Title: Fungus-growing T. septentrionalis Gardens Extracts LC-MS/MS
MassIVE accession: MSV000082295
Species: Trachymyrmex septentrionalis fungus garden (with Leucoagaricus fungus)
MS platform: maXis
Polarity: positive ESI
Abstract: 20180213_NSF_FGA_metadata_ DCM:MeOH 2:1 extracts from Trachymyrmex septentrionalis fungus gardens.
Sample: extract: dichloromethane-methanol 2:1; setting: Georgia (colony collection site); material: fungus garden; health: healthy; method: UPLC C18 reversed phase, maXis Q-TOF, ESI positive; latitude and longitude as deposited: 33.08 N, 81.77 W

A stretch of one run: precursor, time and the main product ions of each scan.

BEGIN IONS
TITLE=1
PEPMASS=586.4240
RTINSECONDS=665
586.4164 100
560.0360 17
531.1576 14
149.9684 13
117.9567 13
186.0642 13
583.4799 12
584.2747 12
281.2997 11
458.3154 10
583.3987 10
552.7920 8
520.0523 8
528.1412 8
542.4523 8
584.5488 8
542.9787 6
583.2740 5
END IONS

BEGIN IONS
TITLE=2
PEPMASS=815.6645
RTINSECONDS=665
815.6523 100
747.5836 17
601.5089 15
448.3443 12
236.0294 12
706.8253 8
699.4555 8
316.2172 8
680.9744 6
602.4969 6
745.5779 6
371.1477 6
455.3039 5
355.0779 5
795.5609 5
343.0177 4
604.3195 4
711.9737 4
END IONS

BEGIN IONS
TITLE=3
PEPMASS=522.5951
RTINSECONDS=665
522.5980 100
299.0551 14
475.4327 13
386.2966 12
271.3217 11
298.3419 11
327.3065 11
170.1171 10
396.2513 9
394.2586 7
520.4127 7
520.4999 7
333.1239 7
301.1996 6
END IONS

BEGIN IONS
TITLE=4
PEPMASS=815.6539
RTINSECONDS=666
815.6605 100
107.0878 11
748.5643 11
380.3169 10
634.4454 9
778.0543 9
225.0379 8
239.0804 8
248.9909 6
747.5567 6
265.1061 6
812.7071 6
429.1389 5
688.5527 5
236.0334 5
442.3599 4
679.4756 4
812.6086 4
END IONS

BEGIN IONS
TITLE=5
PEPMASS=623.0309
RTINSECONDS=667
623.0278 100
540.0063 71
558.0145 52
477.9855 29
393.9719 26
475.9939 24
391.9768 18
413.9769 14
331.9615 12
289.9422 11
351.9633 11
520.0330 10
290.0091 10
456.0022 10
290.9323 9
268.9343 9
457.9975 9
541.0044 8
END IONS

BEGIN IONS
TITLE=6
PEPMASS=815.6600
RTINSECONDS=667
815.6553 100
601.5148 13
236.0266 11
726.1591 10
748.5718 9
568.1763 7
745.4211 7
747.5679 7
288.0698 7
174.0139 6
483.3734 6
772.6249 6
518.2246 5
696.4701 5
813.6533 5
677.3920 5
813.5344 4
788.3811 4
END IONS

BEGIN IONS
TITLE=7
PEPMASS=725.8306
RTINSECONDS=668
725.8329 100
723.3726 6
209.7981 5
221.0404 4
233.1730 4
380.7415 4
232.0203 4
251.0869 4
169.0832 4
591.4955 4
686.4399 3
335.1758 3
637.9929 3
301.0572 3
589.9510 3
447.3559 3
708.9874 3
329.1807 3
END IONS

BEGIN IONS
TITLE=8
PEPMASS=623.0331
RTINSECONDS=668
540.0085 100
623.0354 96
558.0151 36
477.9903 35
475.9921 19
455.9936 16
393.9696 14
290.9307 14
413.9689 12
415.9817 12
395.9653 12
456.9913 11
167.9413 10
541.0001 10
457.9774 10
373.9847 10
621.5173 9
167.8564 9
END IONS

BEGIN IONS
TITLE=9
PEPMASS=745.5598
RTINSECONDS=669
745.5556 100
633.4329 50
635.4374 27
634.4404 17
503.2988 14
521.3080 12
214.1426 8
636.4609 8
679.4507 8
287.9774 8
407.2594 8
619.3765 8
730.5815 7
164.0028 7
174.1167 7
726.1707 7
175.0427 7
543.3253 7
END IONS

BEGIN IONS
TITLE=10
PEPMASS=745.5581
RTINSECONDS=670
745.5605 100
633.4355 35
521.2966 18
635.4520 15
634.4332 13
503.2920 9
726.5032 6
125.0860 6
522.3183 4
353.2152 4
712.9666 4
157.1286 4
265.1125 4
637.4528 4
636.4413 4
391.1508 3
603.5234 3
437.1700 3
END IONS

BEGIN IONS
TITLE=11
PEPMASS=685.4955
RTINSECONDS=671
617.5079 100
618.5158 25
619.5246 23
682.5629 21
505.3482 13
683.5685 12
682.2831 12
683.9785 12
605.9492 11
191.1092 10
466.4306 9
637.6550 9
335.1867 9
436.2513 7
474.1852 7
682.8616 6
616.4756 6
683.4872 5
END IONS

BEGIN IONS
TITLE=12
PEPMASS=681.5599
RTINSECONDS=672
681.5645 100
617.5088 39
318.2200 19
337.1349 14
257.0812 13
679.4700 11
679.5616 10
255.2841 10
267.2725 9
285.1111 9
440.2085 8
516.9238 8
661.7917 8
443.2824 7
620.0076 7
593.1731 7
679.2652 6
613.3658 5
END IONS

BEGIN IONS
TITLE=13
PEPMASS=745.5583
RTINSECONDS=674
745.5637 100
633.4302 32
634.4399 18
409.1784 11
521.3021 9
725.8120 8
635.4502 7
636.4569 6
725.4969 5
491.3225 4
193.0890 4
634.3506 4
743.5087 4
216.1351 4
522.3005 4
246.0926 4
141.1650 4
679.5313 4
END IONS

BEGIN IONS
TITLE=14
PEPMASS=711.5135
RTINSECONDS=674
643.5203 100
644.5313 44
709.1685 22
327.2181 15
645.5300 15
708.1756 15
420.2729 13
475.1945 13
439.2102 12
496.2743 12
311.2894 11
643.4586 11
709.3074 11
387.0030 10
646.5848 10
395.1609 10
664.4570 9
709.5875 9
END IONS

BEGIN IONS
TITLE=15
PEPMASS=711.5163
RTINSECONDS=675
643.5226 100
644.5240 49
199.1026 16
123.1150 15
327.2224 15
708.1656 13
573.4706 11
187.1544 11
202.0404 10
315.1696 10
709.5851 10
687.1343 10
455.2827 10
541.3453 10
709.5337 10
160.9812 9
708.5568 9
507.0415 8
END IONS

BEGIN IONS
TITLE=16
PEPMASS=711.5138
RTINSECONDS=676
643.5319 100
645.5380 24
644.5226 24
317.2032 16
313.1969 13
597.1432 12
249.0650 12
457.2973 12
643.5997 12
661.7891 11
318.2119 11
646.5623 11
660.4200 11
375.3056 11
245.0956 10
125.0850 10
218.1981 10
609.3896 10
END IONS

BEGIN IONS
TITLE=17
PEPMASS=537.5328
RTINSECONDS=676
282.2791 100
535.4791 31
154.0305 13
283.2826 12
425.1705 11
201.0614 9
226.8827 9
455.7836 8
244.0290 7
300.2610 7
299.3022 7
491.1805 7
281.2958 7
534.5255 7
417.2276 6
186.0111 6
365.1686 6
534.9104 6
END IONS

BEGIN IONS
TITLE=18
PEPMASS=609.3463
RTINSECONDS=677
568.9741 100
454.3536 84
309.3323 79
566.2087 66
532.2938 61
458.0777 54
543.4413 51
276.2771 46
295.2797 42
567.4637 42
253.0621 34
END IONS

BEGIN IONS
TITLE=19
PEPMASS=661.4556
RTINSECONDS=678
591.4919 100
157.1162 78
659.0917 70
659.4708 66
229.1435 63
578.8569 58
136.0621 54
215.1684 52
565.3823 52
639.5956 52
623.0312 50
530.3669 49
264.1125 44
659.5107 42
659.5665 38
535.8348 37
547.4235 37
576.9438 36
END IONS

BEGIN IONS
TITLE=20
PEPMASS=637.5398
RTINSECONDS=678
637.5338 100
394.9832 17
373.2047 12
135.0273 11
635.4911 11
635.1749 10
569.3126 7
382.3903 6
END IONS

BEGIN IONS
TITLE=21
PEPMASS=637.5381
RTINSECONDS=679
637.5395 100
635.4161 15
119.9570 10
469.2956 8
220.1031 7
340.3493 7
327.1186 6
355.3529 6
197.0021 5
634.1466 5
431.2054 5
337.1441 5
470.9254 5
470.3717 5
418.9729 5
501.1823 5
283.2644 4
END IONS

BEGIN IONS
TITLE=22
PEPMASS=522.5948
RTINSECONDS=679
522.5971 100
189.1609 16
109.1027 13
520.4684 10
452.1979 9
288.0497 9
520.2683 9
116.9829 8
437.3673 8
439.1291 7
520.5758 7
261.9849 6
505.9440 5
249.2206 4
END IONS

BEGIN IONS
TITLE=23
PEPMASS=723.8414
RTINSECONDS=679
117.0916 100
175.1336 97
186.1263 83
721.6346 64
101.0983 55
233.1750 45
164.0105 42
313.1980 38
663.4505 38
371.2267 35
655.6470 34
720.4724 34
371.2648 34
372.2516 33
674.3167 33
720.5208 33
313.2264 33
627.4834 32
END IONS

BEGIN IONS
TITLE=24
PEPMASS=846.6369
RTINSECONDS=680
846.6482 100
844.6322 31
725.8234 29
241.0828 25
604.2699 23
735.5470 22
221.0961 20
785.6161 20
352.0224 18
762.9425 17
454.2942 17
227.0552 16
253.1165 16
581.0222 15
418.3664 15
659.2743 14
844.0607 14
736.4946 14
END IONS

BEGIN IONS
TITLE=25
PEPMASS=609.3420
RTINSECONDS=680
609.3409 100
333.1325 14
350.3445 13
582.3636 10
489.0855 10
606.8907 10
303.0236 10
276.2636 9
606.5344 9
583.5220 8
593.3036 7
440.4070 7
566.5518 6
607.0927 5
565.7263 5
END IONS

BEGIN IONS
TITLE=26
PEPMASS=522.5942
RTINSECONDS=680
522.5976 100
270.3085 20
238.1735 11
519.2632 11
225.0903 10
418.3989 10
265.1772 9
283.2942 8
413.0637 7
505.2512 7
419.9564 6
END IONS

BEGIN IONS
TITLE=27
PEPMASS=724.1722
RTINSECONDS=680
233.1736 100
371.2356 86
721.4700 82
685.4300 77
186.1245 70
699.8323 64
496.3410 54
604.4033 47
635.4878 45
658.3522 45
471.3289 43
721.5494 43
244.1694 42
603.3757 41
115.0723 40
587.2551 40
662.0485 40
640.4438 38
END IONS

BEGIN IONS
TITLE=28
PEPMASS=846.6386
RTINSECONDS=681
846.6366 100
281.1112 15
844.0680 14
597.4841 13
298.2941 13
842.6346 12
784.5519 11
182.1868 11
492.3284 9
605.4391 9
844.5531 9
779.3373 9
203.0526 9
564.2551 9
592.3973 9
623.3851 9
734.4484 9
219.2099 9
END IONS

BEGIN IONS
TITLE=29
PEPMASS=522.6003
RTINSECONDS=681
522.5970 100
241.0841 12
437.8109 12
293.8510 10
357.2412 9
312.2943 9
408.9093 9
226.0470 8
520.4798 6
442.8101 5
115.9603 4
END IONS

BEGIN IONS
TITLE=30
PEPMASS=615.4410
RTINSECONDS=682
615.4348 100
613.3413 18
613.4996 17
329.2345 16
612.6648 16
603.4076 14
301.0153 14
613.4427 14
167.9892 13
458.3205 12
286.9881 11
611.3830 11
375.0320 10
573.3563 10
575.0638 9
613.5643 8
175.1450 8
374.9337 7
END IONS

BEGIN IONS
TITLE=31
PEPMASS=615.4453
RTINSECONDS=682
615.4455 100
167.9944 28
548.4990 18
613.4183 13
364.3055 12
487.8393 12
559.2493 10
261.1072 10
559.5208 10
613.5245 10
358.3054 10
601.0451 9
211.1285 8
612.9247 8
359.2106 8
354.0710 8
522.0570 8
612.6302 8
END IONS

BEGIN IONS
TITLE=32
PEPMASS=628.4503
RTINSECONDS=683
628.4549 100
559.5013 26
545.4706 18
302.0566 16
358.0752 15
495.0138 12
341.0237 12
541.9823 11
624.9839 11
333.1653 10
625.2692 9
625.4896 8
626.3076 7
547.2944 7
561.3004 7
455.1020 6
149.0897 6
END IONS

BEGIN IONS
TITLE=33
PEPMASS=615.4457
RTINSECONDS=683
615.4415 100
613.4573 11
612.9009 11
613.7082 11
574.9324 11
167.9935 9
337.1757 9
362.3366 8
252.9899 8
551.9581 8
613.2049 8
386.3411 8
613.3411 7
225.0408 7
297.2862 7
597.2387 6
613.6305 6
613.5824 6
END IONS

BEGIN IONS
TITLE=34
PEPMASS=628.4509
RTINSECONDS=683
628.4482 100
559.1426 12
343.3162 11
246.1216 11
626.3070 11
366.2256 10
626.9009 8
299.0690 8
598.4443 8
625.4161 8
357.0677 7
327.9673 7
543.4945 7
625.2950 7
559.5200 5
356.0659 5
371.1166 5
626.5089 4
END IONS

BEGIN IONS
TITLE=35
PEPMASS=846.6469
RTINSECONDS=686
846.6494 100
843.5508 15
492.3254 14
672.5387 13
734.5109 12
845.0590 12
702.3840 12
843.4868 12
822.9040 12
400.7298 12
725.9554 11
745.5205 11
711.5516 9
237.0386 9
381.2269 9
843.6250 9
276.0985 9
844.1304 8
END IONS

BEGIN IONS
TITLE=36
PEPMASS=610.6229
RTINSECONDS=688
310.3089 100
282.2776 94
327.3341 39
299.3029 28
281.2947 23
565.5660 22
311.3130 22
309.3228 19
283.2848 13
566.5729 10
300.3039 9
609.0868 5
328.3367 3
608.7161 3
608.7512 2
284.2782 2
282.2118 2
282.1510 2
END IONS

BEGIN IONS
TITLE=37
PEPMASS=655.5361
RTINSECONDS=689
587.5493 100
588.5452 78
589.5557 19
280.2701 9
393.3471 9
640.6141 7
653.4197 7
583.1030 6
620.2357 6
558.4518 6
197.0600 6
283.2841 6
587.0189 5
589.5182 5
612.3246 5
588.4812 5
578.4327 5
590.5596 5
END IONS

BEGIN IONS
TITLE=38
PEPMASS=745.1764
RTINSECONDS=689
745.1772 100
743.5215 18
725.8126 10
124.0760 9
352.2260 9
438.3105 9
181.0803 8
175.1276 7
331.2354 7
621.4139 7
601.5135 7
182.1464 6
157.1182 6
466.8108 6
587.5416 6
603.5408 5
680.6104 5
699.4011 5
END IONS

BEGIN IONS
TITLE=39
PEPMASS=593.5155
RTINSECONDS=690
593.5120 100
590.5530 85
591.5679 19
589.5601 15
299.3110 9
161.0503 9
311.2883 8
315.1780 8
274.9873 8
107.0829 8
490.5287 8
282.2783 7
202.0293 6
591.5018 6
309.3033 5
310.3083 5
314.9012 5
488.9672 4
END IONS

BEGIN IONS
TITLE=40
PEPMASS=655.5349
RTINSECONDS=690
587.5477 100
588.5584 26
589.5608 12
454.2683 10
653.4413 7
95.0790 7
380.2987 7
538.3044 6
653.3898 6
551.9504 6
523.4028 6
587.6293 5
651.5317 5
610.5110 4
613.4308 4
630.9681 4
653.5671 4
137.0189 4
END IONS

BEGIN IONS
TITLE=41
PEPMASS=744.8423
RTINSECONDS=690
744.8434 100
725.4931 15
171.1009 11
601.5459 9
161.9905 9
679.5642 8
742.5090 8
681.9903 8
742.9557 8
175.1351 8
337.1619 8
705.0596 8
601.4947 7
540.9924 7
588.5500 7
619.4541 7
690.3082 7
599.5156 6
END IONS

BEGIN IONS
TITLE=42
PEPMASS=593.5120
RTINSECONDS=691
590.5543 100
593.5090 90
591.5609 24
589.5530 21
310.3105 12
550.9915 9
412.2379 9
257.0514 8
327.3407 8
547.5336 7
142.0164 7
589.5941 7
557.0193 7
591.4901 7
225.0435 6
311.3268 6
338.3262 6
364.3631 6
END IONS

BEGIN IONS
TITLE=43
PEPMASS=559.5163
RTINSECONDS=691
559.5162 100
203.1738 16
327.3372 13
483.2756 13
538.4451 8
557.3564 8
515.2436 8
517.4327 8
335.2232 8
490.4716 8
537.9548 6
115.9642 5
END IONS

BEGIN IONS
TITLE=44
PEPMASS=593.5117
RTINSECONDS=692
590.5605 100
593.5185 79
591.5748 21
589.4993 14
323.2694 13
487.4064 12
229.0355 11
588.5451 11
591.4887 11
310.3088 10
200.0331 9
525.2896 9
574.5145 9
271.1014 8
441.2044 6
509.9543 6
523.3283 6
590.4788 6
END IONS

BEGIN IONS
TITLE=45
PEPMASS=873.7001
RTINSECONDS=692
873.6954 100
257.1655 11
872.1711 11
128.1535 9
743.4492 8
182.1916 7
152.1289 7
503.3836 7
337.1667 7
579.0065 6
818.0674 6
268.0695 5
317.1493 5
535.0033 5
491.1835 5
163.1544 5
600.5047 5
826.4545 5
END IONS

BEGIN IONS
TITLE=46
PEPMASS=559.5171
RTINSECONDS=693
559.5157 100
556.4843 23
512.4258 21
157.0981 18
162.8417 16
442.4074 15
401.9069 14
401.3171 13
536.3749 13
557.4431 12
491.2746 12
209.0060 9
515.2720 8
557.3882 5
END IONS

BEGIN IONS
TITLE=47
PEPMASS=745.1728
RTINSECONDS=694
745.1736 100
725.4879 9
740.7524 8
95.0953 8
741.6101 7
466.2911 6
447.2430 5
677.4644 5
409.2549 5
525.8629 4
600.5146 4
371.2458 4
182.1859 4
427.2388 4
291.1339 4
419.1146 3
678.6149 3
649.0165 3
END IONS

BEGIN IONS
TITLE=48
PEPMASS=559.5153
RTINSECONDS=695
559.5108 100
515.3193 13
457.2747 8
117.9596 7
167.9932 7
557.4410 6
557.5211 4
282.2882 4
513.3425 4
225.0725 4
516.3171 4
119.9544 4
375.0375 4
318.2992 3
525.3385 3
135.1164 3
295.0062 3
255.1178 3
END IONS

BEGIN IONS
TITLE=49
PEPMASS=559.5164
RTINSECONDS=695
559.5108 100
105.0715 15
197.0855 9
557.3148 9
195.9864 8
261.0055 8
282.2852 8
512.4100 7
230.2005 7
501.4558 5
556.4186 5
END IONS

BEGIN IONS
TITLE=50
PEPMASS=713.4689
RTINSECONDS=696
713.4701 100
643.5552 15
691.7925 15
377.3597 15
375.7833 14
149.1037 14
711.4512 14
710.6044 13
639.4937 12
691.4700 11
710.1567 10
310.2864 10
225.0409 9
496.2684 9
613.4609 9
622.0368 8
710.5440 8
615.4225 8
END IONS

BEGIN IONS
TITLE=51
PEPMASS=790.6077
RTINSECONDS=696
722.6240 100
723.6245 40
575.4936 14
788.1819 12
587.5221 12
724.6444 12
787.0759 12
226.1232 10
420.2708 10
340.3254 9
561.9697 9
787.0086 9
628.7579 9
211.0939 8
240.2525 8
745.1688 8
660.4564 7
170.9787 6
END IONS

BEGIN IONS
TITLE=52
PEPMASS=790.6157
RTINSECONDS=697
722.6183 100
723.6327 50
724.6346 19
790.6099 12
117.9631 12
745.5281 12
787.6021 11
575.5031 11
421.2771 9
420.2637 9
149.1444 9
354.3076 9
195.9946 8
788.1757 8
258.9762 8
577.4779 8
508.9912 7
124.0363 7
END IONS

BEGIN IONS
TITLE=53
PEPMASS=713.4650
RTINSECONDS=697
164.0096 100
301.1902 83
154.9982 82
461.2062 72
669.9335 65
643.5096 65
247.2510 61
374.0336 58
572.9779 58
710.6352 57
669.4369 53
489.3442 51
325.2726 46
565.0084 46
642.5088 46
710.5419 45
710.3932 43
711.6624 41
END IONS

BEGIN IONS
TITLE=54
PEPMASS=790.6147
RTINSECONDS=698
722.6198 100
723.6110 22
724.6238 18
420.2661 14
709.3774 11
245.2299 11
507.2524 9
710.3823 9
788.8729 8
347.1909 8
420.1430 8
338.1740 7
711.4077 7
722.8407 7
724.6935 7
787.6086 6
656.3970 6
744.9316 6
END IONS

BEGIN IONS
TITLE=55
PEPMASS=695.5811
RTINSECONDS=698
695.5802 100
597.4861 35
575.4910 21
128.0942 17
313.2724 17
597.5354 17
306.2262 16
263.2276 15
693.4623 14
692.4721 14
311.0999 14
147.1138 13
399.9302 13
425.1153 13
416.1983 12
424.1318 11
590.9733 11
364.3584 10
END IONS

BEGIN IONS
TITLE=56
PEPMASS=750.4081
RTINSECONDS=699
709.3845 100
710.3835 60
711.3828 57
712.3826 19
713.4080 3
710.4659 2
716.5257 2
693.3405 2
713.4719 2
615.4939 2
692.4745 2
739.1689 2
711.2960 2
695.3514 2
709.2712 2
657.0054 2
710.7837 1
632.4532 1
END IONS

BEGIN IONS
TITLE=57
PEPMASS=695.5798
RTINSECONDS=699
695.5797 100
575.4929 22
506.3120 14
597.4893 12
693.4719 12
161.0973 11
573.4806 11
439.2277 11
399.2060 10
691.4767 9
627.5732 9
598.4669 8
292.1973 8
586.7691 8
424.0981 8
507.3578 8
263.2404 7
600.5045 7
END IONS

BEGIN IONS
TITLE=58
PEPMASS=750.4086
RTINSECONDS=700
709.3795 100
711.3797 53
710.3842 42
712.3778 17
746.4982 2
693.2206 2
693.3590 2
297.3022 1
409.9453 1
279.2602 1
709.2576 1
710.2784 1
654.3457 1
713.3712 1
521.2371 1
716.4126 1
694.3832 1
337.2724 1
END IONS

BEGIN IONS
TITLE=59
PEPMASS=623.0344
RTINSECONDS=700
623.0304 100
540.0096 79
455.9836 44
558.0120 41
475.9982 40
331.9543 39
415.9743 30
477.9859 30
332.9370 18
621.4211 17
393.9758 16
287.9424 12
619.5203 11
165.0089 10
373.9680 10
541.0179 10
557.3714 10
301.0242 10
END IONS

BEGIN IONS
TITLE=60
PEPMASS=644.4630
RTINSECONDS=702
644.4589 100
172.1160 19
226.9760 16
641.3634 14
277.1877 13
599.4799 13
335.2151 13
445.3726 11
364.3566 11
641.5130 11
588.5488 10
381.0040 10
641.3101 10
559.5259 9
596.9848 9
391.3162 9
441.2809 9
575.0158 9
END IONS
